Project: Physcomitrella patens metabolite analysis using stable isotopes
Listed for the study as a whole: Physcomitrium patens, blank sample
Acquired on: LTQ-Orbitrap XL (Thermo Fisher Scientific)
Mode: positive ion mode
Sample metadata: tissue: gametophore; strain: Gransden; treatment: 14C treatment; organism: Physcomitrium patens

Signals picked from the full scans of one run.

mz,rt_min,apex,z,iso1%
1004.642,48.23,4.6e5,1,59
825.560,48.27,3.2e5,1,52
279.162,48.36,6.0e5,1,17
149.025,48.36,2.3e5,1,8
205.088,48.36,1.4e5,1,12
800.498,48.48,3.5e5,-,-
799.494,48.48,3.2e5,-,-
801.501,48.48,3.1e5,-,-
798.491,48.48,2.9e5,-,-
802.504,48.48,2.5e5,1,70
797.488,48.48,1.9e5,-,-
559.442,48.56,1.9e5,1,37
567.425,48.72,2.7e5,1,43
738.522,48.72,2.0e5,1,42
384.265,48.72,1.7e5,-,-
385.269,48.75,1.7e5,-,-
954.624,48.90,1.9e5,1,58
778.530,48.94,1.8e5,1,44
828.545,48.97,7.3e5,1,47
687.438,49.19,4.9e5,-,-
688.442,49.19,4.8e5,-,-
686.435,49.19,4.0e5,-,-
689.445,49.19,3.9e5,1,68
685.432,49.19,3.2e5,-,-
801.556,49.19,2.2e5,1,51
684.428,49.19,1.7e5,-,-
274.160,49.46,3.4e5,1,21
172.134,49.46,1.6e5,1,10
554.411,49.65,1.5e5,-,-
841.536,49.69,3.1e5,-,-
842.539,49.69,3.1e5,-,-
843.542,49.69,3.0e5,1,85
840.532,49.69,2.8e5,-,-
839.529,49.69,2.0e5,-,-
553.408,49.69,1.7e5,-,-
310.311,49.81,2.8e5,1,22
287.234,50.03,1.8e5,-,-
339.314,50.03,1.7e5,-,-
599.412,50.06,7.4e5,-,-
403.234,50.06,7.3e5,1,21
411.282,50.06,4.7e5,-,-
410.279,50.06,4.5e5,-,-
412.285,50.06,4.2e5,-,-
409.275,50.06,3.5e5,-,-
172.134,50.06,3.1e5,1,9
413.289,50.06,2.8e5,-,-
414.292,50.06,1.7e5,-,-
188.129,50.06,1.6e5,-,-
487.303,50.06,1.5e5,1,22
600.416,50.10,5.4e5,-,-
980.634,50.17,5.6e5,1,54
603.425,50.17,5.2e5,-,-
604.428,50.17,4.1e5,-,-
605.432,50.17,3.0e5,-,-
802.557,50.17,2.4e5,-,-
606.435,50.17,2.2e5,-,-
620.432,50.17,1.6e5,-,-
618.425,50.17,1.6e5,-,-
619.429,50.17,1.5e5,-,-
621.436,50.17,1.5e5,-,-
617.422,50.17,1.4e5,-,-
639.501,50.28,9.8e5,1,44
801.554,50.28,4.4e5,-,-
335.259,50.28,3.7e5,1,22
489.229,50.28,3.2e5,1,31
534.287,50.28,2.3e5,1,33
506.256,50.28,2.2e5,1,29
963.607,50.28,1.8e5,1,67
573.298,50.32,2.9e5,1,34
576.298,50.32,2.1e5,1,39
764.533,50.50,7.3e5,1,50
817.561,50.50,1.6e5,1,42
831.576,50.50,1.5e5,1,57
747.507,50.53,6.2e5,1,45
785.463,50.53,3.8e5,1,47
585.424,50.56,2.5e5,-,-
329.212,50.56,2.4e5,1,24
586.427,50.56,2.2e5,-,-
587.430,50.56,2.2e5,-,-
588.434,50.56,1.6e5,-,-
583.417,50.64,5.1e5,1,59
602.430,50.75,5.6e5,-,-
170.160,50.75,2.6e5,-,-
729.486,50.87,3.6e5,-,-
728.480,50.87,3.1e5,-,-
730.487,50.87,3.1e5,-,-
731.490,50.87,2.7e5,1,66
727.476,50.87,2.7e5,-,-
512.418,50.87,1.9e5,1,29
603.432,50.87,1.8e5,-,-
726.473,50.87,1.7e5,-,-
617.422,50.91,1.5e5,1,58
930.618,51.03,3.3e5,1,55
369.271,51.15,2.1e5,-,-
368.268,51.15,2.1e5,-,-
370.275,51.15,1.6e5,-,-
367.264,51.19,1.7e5,-,-
751.538,51.27,4.2e5,1,43
567.422,51.27,2.7e5,1,47
913.592,51.27,2.3e5,1,47
951.548,51.39,1.9e5,1,54
338.285,51.43,3.9e5,1,24
336.327,51.47,7.2e5,1,23
284.296,51.63,2.7e5,1,16
622.448,51.63,2.7e5,-,-
623.452,51.63,2.4e5,-,-
621.445,51.63,2.3e5,-,-
624.455,51.63,2.0e5,-,-
625.459,51.63,1.6e5,1,65
604.437,51.63,1.5e5,-,-
614.486,51.67,2.3e5,1,36
592.551,51.83,1.9e5,1,36
570.460,51.91,2.8e5,-,-
658.512,51.95,1.6e5,1,34
604.437,52.04,1.5e5,-,-
336.327,52.08,5.9e5,1,20
376.273,52.08,4.0e5,-,-
377.276,52.08,3.9e5,-,-
375.270,52.08,3.3e5,-,-
526.433,52.08,3.2e5,1,29
378.280,52.08,3.2e5,-,-
379.283,52.08,2.3e5,-,-
620.432,52.08,1.9e5,-,-
621.435,52.08,1.8e5,-,-
619.428,52.08,1.5e5,-,-
605.441,52.08,1.5e5,-,-
380.286,52.08,1.5e5,-,-
482.407,52.25,2.3e5,-,-
395.287,52.33,3.9e5,-,-
394.284,52.33,3.9e5,-,-
393.280,52.33,3.3e5,-,-
396.290,52.33,3.2e5,-,-
397.294,52.33,2.2e5,-,-
398.297,52.33,1.6e5,-,-
615.501,52.46,6.9e5,1,42
777.554,52.46,2.1e5,1,49
977.564,52.50,1.9e5,1,47
747.525,52.58,1.7e5,1,51
956.634,52.71,3.4e5,1,60
391.286,52.84,8.8e5,1,26
680.483,52.84,3.0e5,1,49
663.456,52.84,2.2e5,1,48
708.514,53.01,6.2e5,1,49
694.499,53.01,4.3e5,1,50
403.292,53.05,2.4e5,-,-
402.289,53.05,2.3e5,-,-
352.322,53.05,2.2e5,1,20
404.296,53.05,2.1e5,-,-
405.299,53.05,1.6e5,-,-
560.389,53.05,1.5e5,1,39
401.285,53.05,1.5e5,-,-
607.294,53.36,6.6e5,1,39
750.525,53.36,5.5e5,1,53
764.541,53.36,3.1e5,1,52
1027.579,53.40,1.6e5,1,61
665.516,53.44,2.7e5,1,50
567.422,53.49,1.5e5,1,46
1006.650,53.57,3.0e5,1,61
740.533,53.79,3.7e5,1,42
628.502,53.79,2.1e5,1,31
282.223,53.92,1.8e5,1,21
584.475,53.98,1.7e5,1,32
609.445,54.10,7.6e5,-,-
540.449,54.19,1.9e5,1,30
620.427,54.25,1.5e5,-,-
585.423,54.40,6.2e5,1,58
496.423,54.40,2.0e5,1,23
181.123,54.40,1.8e5,-,-
617.413,54.40,1.6e5,-,-
608.442,54.43,7.0e5,-,-
610.448,54.43,3.1e5,-,-
611.452,54.43,2.0e5,-,-
589.437,54.43,1.7e5,-,-
618.418,54.43,1.5e5,-,-
587.430,54.48,3.1e5,-,-
588.434,54.48,2.5e5,-,-
766.549,54.66,5.5e5,1,45
256.264,54.73,6.4e5,1,18
587.469,54.77,3.8e5,1,41
836.591,54.92,2.0e5,1,56
587.477,55.05,2.1e5,-,-
787.488,55.09,2.9e5,1,46
602.430,55.16,1.0e6,-,-
603.433,55.16,9.1e5,-,-
601.426,55.16,9.1e5,-,-
600.423,55.16,8.0e5,-,-
604.436,55.16,7.6e5,-,-
599.419,55.16,7.0e5,-,-
583.424,55.16,6.0e5,1,53
605.440,55.16,5.4e5,-,-
606.443,55.16,3.5e5,-,-
607.446,55.16,2.3e5,-,-
608.450,55.16,1.6e5,-,-
766.559,55.56,3.2e5,1,47
982.662,55.65,3.0e5,1,54
621.317,55.96,3.6e5,1,40
932.644,56.17,3.0e5,1,55
594.287,56.43,8.9e5,-,-
598.301,56.43,8.3e5,-,-
593.284,56.43,6.9e5,-,-
599.304,56.43,5.2e5,1,57
792.573,56.46,2.3e5,-,-
754.556,56.56,1.6e5,1,43
494.427,56.59,2.1e5,1,34
463.384,56.59,1.9e5,1,31
842.588,56.67,8.5e5,1,53
847.544,56.67,1.5e5,1,56
863.518,56.71,1.6e5,1,47
587.435,56.76,2.0e5,-,-
585.429,56.76,1.9e5,-,-
602.427,56.80,3.0e5,-,-
601.423,56.80,3.0e5,-,-
603.430,56.80,2.8e5,-,-
600.420,56.80,2.4e5,-,-
604.433,56.80,2.2e5,-,-
586.432,56.80,2.1e5,-,-
417.374,56.80,2.1e5,1,21
605.437,56.80,1.6e5,-,-
588.438,56.80,1.6e5,-,-
339.316,56.84,3.3e5,-,-
244.193,56.84,2.6e5,1,16
373.300,56.84,1.9e5,1,31
184.988,56.88,1.0e6,1,5
441.244,56.88,4.5e5,2,57
139.989,56.88,3.9e5,-,-
395.225,56.88,3.2e5,1,39
486.271,56.88,2.4e5,-,-
442.242,56.88,2.0e5,-,-
651.450,56.88,1.7e5,-,-
112.019,56.92,5.2e5,-,-
